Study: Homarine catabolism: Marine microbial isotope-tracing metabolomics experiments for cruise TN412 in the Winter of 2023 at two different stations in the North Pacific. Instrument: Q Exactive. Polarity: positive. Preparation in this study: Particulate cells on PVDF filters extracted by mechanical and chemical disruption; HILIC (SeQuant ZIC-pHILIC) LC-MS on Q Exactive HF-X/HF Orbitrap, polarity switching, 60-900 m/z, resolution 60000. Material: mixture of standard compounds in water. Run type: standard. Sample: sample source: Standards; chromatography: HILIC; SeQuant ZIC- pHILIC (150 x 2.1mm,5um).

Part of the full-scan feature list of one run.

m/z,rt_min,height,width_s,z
199.181,1.68,3.1e4,16,-
73.066,1.69,5.0e4,18,-
180.102,1.69,2.5e4,6,-
68.050,1.69,2.4e4,11,-
87.092,1.71,3.9e4,16,-
97.040,1.71,3.0e4,34,-
88.051,1.71,2.7e4,42,-
429.279,1.71,2.6e4,14,-
149.117,1.73,4.3e4,23,-
112.051,1.73,4.2e4,7,-
112.421,1.73,4.0e4,5,-
167.107,1.73,3.0e4,47,-
112.062,1.73,2.7e4,18,-
307.097,1.74,3.7e4,26,-
380.901,1.74,2.8e4,20,-
160.023,1.74,2.5e4,9,-
116.017,1.74,2.5e4,16,-
99.092,1.76,5.6e4,11,-
82.538,1.76,3.0e4,27,-
424.263,1.76,2.5e4,19,-
156.138,1.79,2.3e5,9,-
169.122,1.79,2.5e4,5,-
112.087,1.80,1.5e5,71,3
126.066,1.80,4.3e4,26,-
154.098,1.80,3.7e4,6,-
128.082,1.80,3.4e4,17,-
163.098,1.80,3.4e4,10,-
139.098,1.80,3.3e4,17,-
105.070,1.80,3.2e4,41,-
105.045,1.80,3.2e4,10,-
150.092,1.80,2.7e4,9,-
350.181,1.82,5.3e4,18,-
270.038,1.82,3.4e4,63,-
72.045,1.82,2.8e4,61,-
332.171,1.83,3.9e4,16,-
366.373,1.83,3.1e4,5,-
233.112,1.83,3.0e4,70,-
282.030,1.83,2.6e4,9,-
152.047,1.83,2.5e4,24,-
227.212,1.83,2.5e4,6,-
335.978,1.85,3.8e4,17,-
112.175,1.86,5.0e4,16,-
110.061,1.86,3.0e4,8,-
400.916,1.86,3.0e4,5,-
113.110,1.88,2.0e5,116,-
152.082,1.88,4.0e4,21,-
112.421,1.89,4.8e4,8,-
141.051,1.89,4.4e4,80,-
111.117,1.89,2.9e4,8,-
226.180,1.91,4.5e4,17,-
82.538,1.91,3.5e4,6,-
102.034,1.91,2.4e4,17,-
130.065,1.92,7.7e4,8,-
313.143,1.92,3.2e4,50,-
91.030,1.94,1.1e5,54,-
98.061,1.94,3.6e4,13,-
230.140,1.94,2.6e4,63,-
142.004,1.94,2.4e4,6,-
143.107,1.97,3.3e4,13,-
136.112,1.98,1.5e5,12,-
239.149,1.98,4.5e4,10,-
244.191,1.98,4.0e4,14,-
329.280,1.98,3.4e4,24,-
92.058,1.98,2.8e4,17,-
103.087,2.02,1.9e5,4,-
128.082,2.02,5.1e4,41,-
246.942,2.02,3.9e4,5,-
215.164,2.02,3.3e4,16,-
139.123,2.02,3.2e4,59,-
199.181,2.02,3.0e4,12,-
355.935,2.02,2.7e4,22,-
162.985,2.02,2.4e4,10,-
424.263,2.03,3.0e4,5,-
132.102,2.03,2.8e4,26,-
352.072,2.03,2.6e4,34,-
96.081,2.05,1.0e5,28,-
177.055,2.05,4.2e4,120,-
154.098,2.05,2.8e4,12,-
266.007,2.05,2.4e4,21,-
117.091,2.06,7.9e4,5,-
109.102,2.06,3.6e4,116,-
66.035,2.06,2.8e4,30,-
152.128,2.08,1.5e5,6,-
135.102,2.08,1.4e5,6,-
555.308,2.08,5.1e4,14,-
157.084,2.08,2.5e4,6,-
644.246,2.09,5.9e4,17,-
728.227,2.09,5.8e4,19,-
343.296,2.09,4.6e4,32,-
365.207,2.09,3.8e4,30,-
234.135,2.09,3.3e4,12,-
151.087,2.09,2.5e4,40,-
358.234,2.11,6.5e4,16,-
87.092,2.11,5.8e4,9,-
216.095,2.11,3.9e4,6,-
666.228,2.11,3.9e4,7,-
112.051,2.11,3.5e4,9,-
257.153,2.12,1.1e5,21,-
536.326,2.12,8.9e4,16,-
195.123,2.12,8.8e4,7,-
